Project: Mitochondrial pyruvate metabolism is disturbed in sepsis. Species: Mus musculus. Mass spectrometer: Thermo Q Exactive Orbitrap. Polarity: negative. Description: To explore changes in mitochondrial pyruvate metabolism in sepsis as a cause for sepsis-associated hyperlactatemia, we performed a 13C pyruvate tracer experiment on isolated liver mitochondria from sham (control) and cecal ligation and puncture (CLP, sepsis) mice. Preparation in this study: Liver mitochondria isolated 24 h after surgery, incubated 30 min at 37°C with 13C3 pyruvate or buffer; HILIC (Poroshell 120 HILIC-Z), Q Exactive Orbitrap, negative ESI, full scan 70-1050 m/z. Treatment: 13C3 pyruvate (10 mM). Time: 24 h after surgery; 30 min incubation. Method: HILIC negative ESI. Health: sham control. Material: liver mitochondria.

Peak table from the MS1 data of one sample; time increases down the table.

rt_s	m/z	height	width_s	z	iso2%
526	311.883	3.3e6	7	-	-
526	186.884	2.8e6	12	-	-
526	185.887	1.7e6	9	-	-
526	294.912	1.7e6	13	-	-
526	198.917	1.6e6	6	-	-
526	310.886	1.5e6	6	-	-
526	206.967	1.0e6	12	-	-
526	209.066	9.7e5	5	-	-
526	250.865	8.8e5	6	-	-
526	333.865	8.4e5	7	-	-
526	201.016	8.3e5	9	-	-
526	349.838	8.2e5	6	-	-
526	187.882	6.9e5	9	-	-
526	251.863	6.3e5	7	-	-
526	312.881	5.0e5	6	-	-
526	272.930	4.7e5	10	-	-
526	348.841	4.6e5	5	-	-
526	159.965	6.1e5	7	-	-
528	191.019	1.4e6	16	-	-
528	175.063	1.3e6	5	-	-
528	122.907	9.8e5	24	-	-
528	140.917	6.5e5	22	-	-
528	173.056	5.5e5	5	-	-
528	133.014	5.1e5	72	-	-
529	152.996	5.5e6	5	-	-
529	164.957	6.0e5	12	-	-
529	146.046	1.9e6	95	-	-
529	156.991	1.0e6	129	-	-
529	149.045	4.7e5	110	-	-
530	124.991	1.5e6	6	-	-
530	356.182	5.0e5	8	-	-
530	318.226	4.1e6	62	1	-
530	304.211	9.4e5	6	1	-
530	148.052	6.8e5	5	-	-
530	332.138	5.5e5	6	-	-
531	298.141	9.2e5	8	-	-
531	294.182	8.0e5	6	-	-
531	310.105	6.2e5	8	-	-
531	212.926	5.6e5	6	-	-
532	211.929	3.4e6	6	1	31
532	132.946	2.0e6	8	-	-
532	154.928	1.3e6	7	-	-
532	187.884	9.2e5	5	-	-
532	188.866	7.6e5	12	-	-
532	136.892	6.4e5	6	-	-
532	270.138	5.1e5	5	-	-
532	134.895	2.3e6	5	-	-
532	210.931	2.2e6	6	-	-
532	116.972	1.1e6	6	-	-
532	134.943	6.7e5	6	-	-
532	130.957	6.5e5	8	-	-
532	189.881	5.6e5	5	-	-
532	232.087	5.1e5	5	-	-
533	72.993	1.8e6	63	-	-
533	229.082	1.6e6	12	1	-
533	189.863	1.5e6	20	-	-
533	194.095	1.2e6	8	-	-
533	321.229	7.6e5	8	-	-
533	377.083	1.1e6	8	-	-
533	293.931	5.7e5	6	-	-
533	292.094	4.8e5	8	-	-
534	210.090	8.5e5	8	-	-
535	149.993	8.4e5	17	-	-
536	115.921	1.2e7	10	-	-
536	227.139	6.2e6	32	-	-
536	130.014	6.7e5	16	-	-
536	184.928	5.9e5	16	-	-
536	306.948	4.7e5	10	-	-
537	245.930	7.9e5	11	-	-
537	246.928	5.1e5	11	-	-
538	91.031	4.1e6	5	-	-
538	389.203	4.7e5	11	-	-
539	190.011	4.4e6	10	-	-
539	207.975	3.9e6	14	-	-
539	188.022	2.2e6	14	-	-
539	209.970	1.6e6	14	-	-
539	240.995	1.2e6	10	-	-
539	187.072	1.2e6	14	-	-
539	185.076	7.3e5	9	-	-
539	250.023	7.2e5	15	-	-
539	208.983	5.4e5	12	-	-
539	289.977	4.8e5	16	-	-
539	174.037	1.1e7	16	-	-
539	207.058	8.9e6	11	-	-
539	208.972	3.7e6	14	-	-
539	162.019	9.6e5	236	-	-
539	241.993	9.3e5	9	-	-
539	384.268	9.3e5	9	-	-
539	228.143	7.7e5	29	-	-
539	237.924	6.0e5	14	-	-
539	290.975	5.2e5	14	-	-
539	242.990	4.9e5	9	-	-
539	163.004	4.9e5	7	-	-
539	160.022	4.8e5	15	-	-
539	206.054	4.6e5	11	-	-
540	211.993	5.2e6	12	-	-
540	243.098	1.4e6	21	-	-
540	434.149	1.0e6	13	1	-
540	368.151	5.1e5	79	-	-
540	254.103	4.7e5	10	-	-
